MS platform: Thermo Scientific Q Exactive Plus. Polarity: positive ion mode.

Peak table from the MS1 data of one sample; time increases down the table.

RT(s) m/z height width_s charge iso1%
810 371.2400 2.5e6 3 1 19
810 438.2971 1.5e6 3 1 27
810 586.4152 8.9e5 4 - -
810 349.2580 7.2e5 3 - -
810 521.3650 5.9e5 4 2 55
810 642.4051 5.3e5 5 1 39
811 454.3367 4.1e6 4 1 25
811 498.3627 2.8e6 3 1 21
811 542.3885 1.8e6 4 - -
811 415.2660 1.3e6 4 - -
811 614.4460 7.9e5 2 - -
811 665.4435 7.7e5 3 - -
811 643.4618 7.6e5 2 - -
811 414.2270 7.4e5 6 - -
811 459.2919 6.4e5 4 - -
811 499.3514 5.4e5 5 2 81
811 804.5662 4.9e5 8 1 44
811 556.4049 4.7e5 3 - -
811 621.4170 2.1e6 3 - -
811 599.4353 1.9e6 3 - -
811 522.3721 8.9e5 3 - -
811 477.3392 6.1e5 5 2 46
811 675.4761 5.1e5 5 2 69
812 570.4202 9.0e5 6 - -
812 454.3880 5.6e5 4 - -
813 555.4093 2.9e6 3 - -
813 577.3910 2.9e6 3 1 30
813 500.3596 1.5e6 4 2 60
814 478.3474 3.4e6 3 2 42
814 614.4097 3.2e6 5 1 39
814 526.3939 2.1e6 2 - -
814 427.3565 1.6e6 4 - -
814 510.3702 8.3e5 30 - -
814 653.4619 6.2e5 5 - -
814 631.4497 5.8e5 6 2 71
814 302.2685 4.7e5 6 - -
814 656.4571 4.4e5 4 - -
815 263.2366 2.0e6 3 - -
815 269.2083 8.7e5 6 - -
815 387.2840 6.5e5 7 - -
815 773.5597 5.9e5 5 1 42
815 353.1770 5.8e5 2 - -
815 151.0962 3.6e6 4 - -
815 790.5872 3.3e6 6 1 51
815 468.3884 1.8e6 3 - -
815 330.2634 1.7e6 3 - -
815 482.3681 1.5e6 3 1 31
815 89.0599 1.4e6 4 - -
815 89.0584 1.2e6 4 - -
815 85.1000 1.2e6 3 - -
815 85.1015 1.1e6 4 - -
815 247.2265 9.0e5 3 - -
815 264.2530 6.0e5 3 - -
815 97.4250 5.9e5 7 - -
815 685.4717 5.4e5 6 1 44
815 707.4544 5.0e5 6 - -
815 277.1794 4.7e5 3 - -
816 424.3623 1.9e6 3 - -
816 195.1224 1.6e6 3 - -
816 239.1487 1.2e6 3 - -
816 380.3356 1.1e6 3 - -
816 609.4362 8.3e5 5 2 58
816 322.2735 6.6e5 4 - -
816 410.3474 5.0e5 5 - -
816 110.5216 5.0e5 9 - -
816 795.5427 4.9e5 7 - -
817 438.3419 2.1e6 3 1 26
817 850.6079 2.1e6 3 - -
817 425.8079 1.6e6 3 - -
817 587.4233 1.0e6 4 2 61
817 269.2473 6.7e5 3 - -
817 443.2978 5.0e5 2 - -
818 272.2582 9.5e5 3 - -
818 532.3833 9.0e5 3 - -
818 565.4100 7.4e5 7 2 62
818 395.2819 6.9e5 2 - -
818 353.2685 5.0e5 2 - -
819 488.3575 2.0e6 3 - -
819 403.7950 1.7e6 3 2 45
819 383.2788 1.4e6 3 - -
819 227.1276 1.3e6 3 - -
819 414.7860 1.2e6 3 2 36
819 394.3161 8.3e5 4 - -
819 449.2865 6.3e5 3 - -
819 121.0646 5.0e5 3 - -
819 361.2345 3.7e6 3 1 21
819 405.2607 2.3e6 3 - -
819 381.7818 8.1e5 3 - -
819 219.1742 6.1e5 4 - -
820 835.1824 8.3e5 3 - -
820 830.2274 7.0e5 3 1 60
820 373.2688 6.7e5 4 - -
820 767.5110 6.1e5 3 - -
821 628.4257 1.7e6 5 1 33
821 543.3967 8.0e5 7 2 60
821 701.5061 6.5e5 3 - -
821 644.4569 4.7e5 5 - -
822 723.4850 1.0e6 3 - -
822 700.4822 7.4e5 6 1 21
822 270.2424 5.9e5 3 - -
822 679.4589 2.3e6 4 1 37
822 521.3836 8.9e5 7 2 65
822 355.3314 8.4e5 3 - -
822 600.4308 8.1e5 5 1 26
822 492.3451 4.4e5 5 - -
822 594.4126 4.4e5 6 2 52
823 657.4771 1.5e6 3 1 37
823 556.4045 1.1e6 6 1 31
823 470.3318 4.9e5 3 2 60
824 613.4511 3.1e6 4 1 34
824 499.3717 1.0e6 6 2 63
824 788.5713 6.6e5 7 1 47
824 129.9873 4.8e5 16 - -
824 572.3997 4.4e5 6 2 65
824 522.3725 4.4e5 3 - -
825 635.4329 3.8e6 4 1 33
825 500.3595 1.2e6 3 2 60
825 110.5215 5.4e5 6 - -
826 540.5338 1.3e6 39 - -
826 477.3576 1.2e6 6 2 49
826 528.3730 7.6e5 5 2 80
826 550.3861 7.1e5 5 2 47
826 607.3797 5.9e5 5 - -
826 149.0230 2.4e6 3 - -
826 478.3467 2.1e6 6 - -
826 456.3789 1.5e6 3 - -
826 297.2419 1.4e6 5 1 20
826 716.5139 1.1e6 8 1 45
826 301.1405 8.0e5 3 - -
826 269.2470 7.7e5 3 - -
826 279.2314 7.0e5 5 - -
826 319.2238 6.8e5 5 - -
826 205.0855 5.5e5 3 - -
826 726.5089 5.2e5 4 - -
827 456.3339 3.4e6 4 2 38
827 305.2105 1.6e6 3 - -
827 506.3603 5.4e5 7 2 51
828 786.2004 3.7e6 3 1 42
828 214.2161 3.2e6 4 - -
828 672.4872 2.2e6 3 1 35
828 563.3542 6.9e5 3 - -
828 541.5370 6.6e5 36 - -
828 704.4960 4.5e5 5 2 97
829 672.4510 2.5e6 5 1 37
829 341.2293 2.1e6 4 - -
829 425.8072 1.1e6 3 - -
829 850.6064 9.3e5 2 - -
829 761.5858 6.6e5 16 - -
829 484.3470 5.6e5 5 2 62
829 702.4990 5.1e5 6 - -
829 281.2470 5.0e5 6 - -
829 110.5215 4.5e5 16 - -
830 806.5812 3.5e6 4 1 44
830 526.4301 2.0e6 3 - -
830 336.2736 1.9e6 3 - -
830 412.3076 1.5e6 3 - -
830 403.7949 8.3e5 2 - -
830 414.7861 7.3e5 3 - -
830 463.8436 5.4e5 4 - -
830 743.5127 5.1e5 5 - -
830 760.5393 3.6e6 7 1 46
830 385.2551 3.0e6 3 - -
830 600.4304 1.4e6 5 - -
830 441.3285 1.0e6 8 - -
830 660.4695 6.0e5 5 - -
831 468.3519 3.9e6 4 1 22
831 482.4036 3.8e6 3 - -
831 512.3778 2.4e6 5 1 30
831 344.2788 2.0e6 5 1 19
831 556.4043 1.7e6 5 - -
831 326.1960 1.7e6 2 - -
831 89.0584 1.5e6 6 - -
831 89.0599 1.2e6 5 - -
831 767.5096 1.0e6 3 - -
831 303.1801 8.8e5 2 - -
831 473.3071 7.4e5 5 - -
831 285.1693 7.4e5 2 - -
831 682.4828 6.3e5 6 2 107
831 314.2870 5.6e5 12 - -
831 732.5085 5.0e5 4 - -
832 85.1000 1.3e6 6 - -
832 429.2814 1.2e6 5 - -
832 638.4576 9.3e5 6 2 83
832 551.3931 8.3e5 3 - -
832 589.3903 5.8e5 3 - -
833 438.3779 3.7e6 3 - -
833 459.3454 3.3e6 2 - -
833 848.6284 2.8e6 9 1 45
833 723.4849 1.7e6 3 - -
833 97.4242 1.1e6 11 - -
833 660.9718 6.8e5 5 - -
833 679.5370 6.6e5 9 - -
833 435.8094 5.7e5 5 - -
833 679.4588 2.4e6 3 - -
833 424.8181 1.3e6 7 2 37
833 529.3808 1.3e6 3 2 56
833 632.3993 1.1e6 2 - -
833 657.4766 1.0e6 3 - -
833 381.3469 6.7e5 5 - -
833 688.4829 6.0e5 7 - -
834 394.3519 1.7e6 3 - -
834 616.4429 8.6e5 6 2 70
835 507.3678 3.4e6 3 2 43
835 635.4326 3.2e6 4 1 34
835 588.3724 1.7e6 3 - -
835 613.4509 1.3e6 3 - -
835 644.4571 1.0e6 3 - -
836 569.4246 2.6e6 3 - -
836 501.3383 1.5e6 3 - -
836 686.4668 1.5e6 5 1 46
836 349.2730 1.2e6 5 - -
836 195.1739 9.3e5 3 - -
836 594.4309 8.2e5 8 2 60
837 601.5387 3.9e6 3 - -
837 247.2417 3.5e6 3 1 18
837 544.3462 2.5e6 3 1 31
837 213.1845 2.0e6 3 - -
837 600.4307 1.9e6 4 - -
837 199.1689 1.7e6 3 - -
837 655.4577 1.6e6 3 1 37
837 227.2002 1.6e6 3 - -
837 396.2188 1.4e6 5 - -
837 760.5830 1.3e6 40 - -
837 185.1533 1.3e6 3 - -
837 139.1114 1.1e6 3 - -
837 181.1583 1.0e6 3 - -
837 572.4173 1.0e6 7 - -
837 758.5238 9.8e5 5 - -
837 167.1428 9.4e5 3 - -
837 153.1271 9.2e5 3 - -
837 171.1377 8.8e5 3 - -
837 241.2160 7.8e5 3 - -
837 476.8412 6.9e5 3 - -
837 177.1635 5.1e5 3 - -
837 95.0853 4.7e5 3 - -
837 457.3126 3.4e6 3 1 26
837 732.5451 3.1e6 7 1 41
837 369.3469 1.0e6 4 - -
837 563.3543 7.1e5 3 - -
837 570.4555 6.2e5 3 - -
837 278.2687 5.0e5 6 - -
838 500.3210 2.8e6 5 - -
838 261.2420 1.0e6 4 - -
838 526.4302 1.0e6 3 - -
838 97.4247 8.3e5 11 - -
838 465.8196 6.7e5 3 - -
838 623.4328 4.6e5 5 - -
839 556.4048 3.2e6 3 1 36
839 482.4039 2.2e6 3 1 28
839 85.1001 1.7e6 4 - -
839 774.5554 1.1e6 5 1 48
839 417.3358 1.1e6 2 - -
839 572.9193 6.8e5 5 - -
839 568.4002 5.1e5 7 - -
839 554.0583 4.5e5 5 - -
839 832.5608 4.4e5 6 - -
840 438.3782 3.3e6 3 1 19
840 864.6235 3.2e6 3 1 57
840 413.2867 3.1e6 3 - -
840 432.8153 2.2e6 3 - -
840 528.3910 1.6e6 7 2 49
840 85.1015 1.5e6 4 - -
840 165.1120 1.5e6 3 - -
840 443.8067 1.3e6 3 2 55
840 550.4042 1.3e6 6 2 66
840 394.3520 1.2e6 5 - -
840 720.4519 9.1e5 2 - -
840 846.6124 8.5e5 7 1 37
840 348.2894 7.0e5 2 - -
840 89.0599 6.9e5 4 - -
840 424.3625 5.6e5 2 - -
840 324.3004 5.5e5 6 - -
840 195.1224 4.8e5 2 - -
841 579.4072 4.7e5 5 2 93
841 421.7936 2.7e6 4 2 41
841 410.8027 2.6e6 3 2 56
841 456.2948 2.4e6 3 1 31
841 461.2501 1.5e6 3 - -
841 346.2712 1.4e6 2 1 33
841 676.4255 1.4e6 5 1 31
841 825.5533 7.7e5 2 - -
841 402.2895 7.3e5 3 - -
841 482.3232 5.7e5 3 - -
841 484.3478 4.5e5 6 - -
842 369.2607 1.8e6 3 - -
842 283.2240 1.6e6 5 - -
842 730.4936 1.5e6 5 1 42
842 506.3785 1.1e6 9 2 62
842 557.3946 6.0e5 4 2 62
842 462.3346 5.0e5 4 - -
843 632.3998 1.7e6 4 1 42
843 781.5274 1.2e6 3 - -
843 388.7897 1.2e6 2 - -
843 228.2321 1.0e6 3 - -
843 380.2766 7.8e5 2 - -
843 86.2846 6.3e5 3 - -
844 564.2947 1.2e6 2 - -
844 978.2437 6.6e5 4 - -
844 429.3181 6.2e5 3 - -
844 320.2793 3.4e6 3 1 18
844 588.3734 2.5e6 3 1 38
844 737.5009 2.4e6 4 1 37
844 281.2473 2.2e6 3 - -
844 369.3472 1.4e6 4 - -
844 605.4222 1.4e6 5 - -
844 316.2844 1.2e6 3 - -
844 614.4465 1.1e6 4 1 42
844 429.2820 9.2e5 2 - -
844 440.3215 7.7e5 3 2 65
844 394.2035 7.0e5 2 - -
844 81.3916 5.7e5 3 - -
844 593.3293 4.7e5 2 - -
845 570.4203 1.5e6 5 - -
845 81.3930 1.4e6 3 - -
845 715.5195 6.2e5 3 1 44
845 513.3678 5.4e5 6 2 66
846 310.2737 5.6e5 3 - -
847 544.3468 4.1e6 3 1 38
847 380.2999 3.9e6 5 1 21
847 693.4744 3.6e6 3 1 39
847 561.3963 2.1e6 5 1 34
847 671.4927 1.2e6 3 1 47
847 539.4141 9.9e5 5 - -
847 507.3675 9.3e5 4 2 59
847 430.2948 5.6e5 3 - -
847 711.5037 4.7e5 7 2 68
848 818.5817 2.5e6 7 1 50
848 524.3700 1.2e6 6 1 30
848 484.3654 9.4e5 7 2 56
848 491.3550 6.3e5 4 2 63
848 774.5552 6.0e5 5 - -
848 627.4666 2.4e6 3 - -
848 485.3548 1.8e6 5 2 47
848 128.1432 6.9e5 102 - -
848 665.4225 5.2e5 5 - -
849 463.3418 2.7e6 5 2 46
849 505.2763 2.1e6 2 - -
849 200.2006 1.4e6 3 - -
849 730.5298 1.4e6 4 1 45
849 407.3625 1.1e6 3 1 26
850 394.3157 1.8e6 4 - -
850 399.2711 1.0e6 4 - -
850 336.2739 8.4e5 3 - -
850 667.4781 6.3e5 7 1 50
850 689.4917 5.9e5 8 - -
850 242.2476 4.8e5 4 - -
851 441.3290 3.3e6 4 2 48
851 146.9801 1.2e6 127 - -
851 621.3956 9.6e5 3 - -
851 492.3625 8.1e5 6 2 52
851 110.5215 7.3e5 13 - -
851 864.6241 4.8e5 3 - -
851 443.8071 4.7e5 3 - -
852 182.9850 3.3e6 40 - -
852 686.5032 3.3e6 3 1 35
852 445.3667 3.2e6 4 1 27
852 154.9900 2.7e6 36 - -
852 144.9820 2.6e6 127 - -
852 482.3678 2.4e6 6 1 25
852 438.3419 2.4e6 5 1 26
852 427.3566 1.8e6 5 1 42
852 906.6700 1.6e6 9 1 48
852 614.4459 1.4e6 5 1 30
852 464.8302 1.3e6 8 2 65
852 744.5087 1.3e6 6 1 28
852 165.0907 1.2e6 4 - -
852 141.9584 1.1e6 40 - -
852 142.1589 8.9e5 53 - -
852 658.4725 7.6e5 7 1 37
852 443.2969 7.3e5 6 - -
852 338.3412 6.3e5 30 - -
852 820.5964 1.6e6 5 1 49
852 453.8390 1.6e6 9 2 60
852 584.4722 1.3e6 3 - -
852 419.3161 9.9e5 3 2 67
852 577.3703 9.0e5 3 - -
852 557.3981 8.0e5 4 - -
852 109.5214 7.5e5 11 - -
852 138.9951 7.2e5 21 - -
852 645.4655 6.9e5 7 2 81
852 410.8028 6.5e5 3 - -
852 129.9874 6.5e5 25 - -
852 816.5656 6.5e5 6 1 45
852 690.4369 5.3e5 6 - -
852 674.4676 5.2e5 3 - -
852 691.4497 5.0e5 5 - -
852 97.9686 4.5e5 32 - -
853 510.3989 3.3e6 4 - -
853 570.4200 2.4e6 4 1 31
853 470.3499 1.6e6 6 2 47
853 623.4523 1.0e6 6 2 62
853 445.3266 6.3e5 7 - -
853 99.0135 4.8e5 17 - -
853 421.7941 4.5e5 3 - -
854 540.4454 3.3e6 3 - -
854 776.5713 3.2e6 4 1 46
854 455.3335 1.7e6 4 1 38
854 533.3440 1.1e6 3 - -
854 746.5222 7.1e5 3 - -
854 513.3666 7.1e5 3 - -
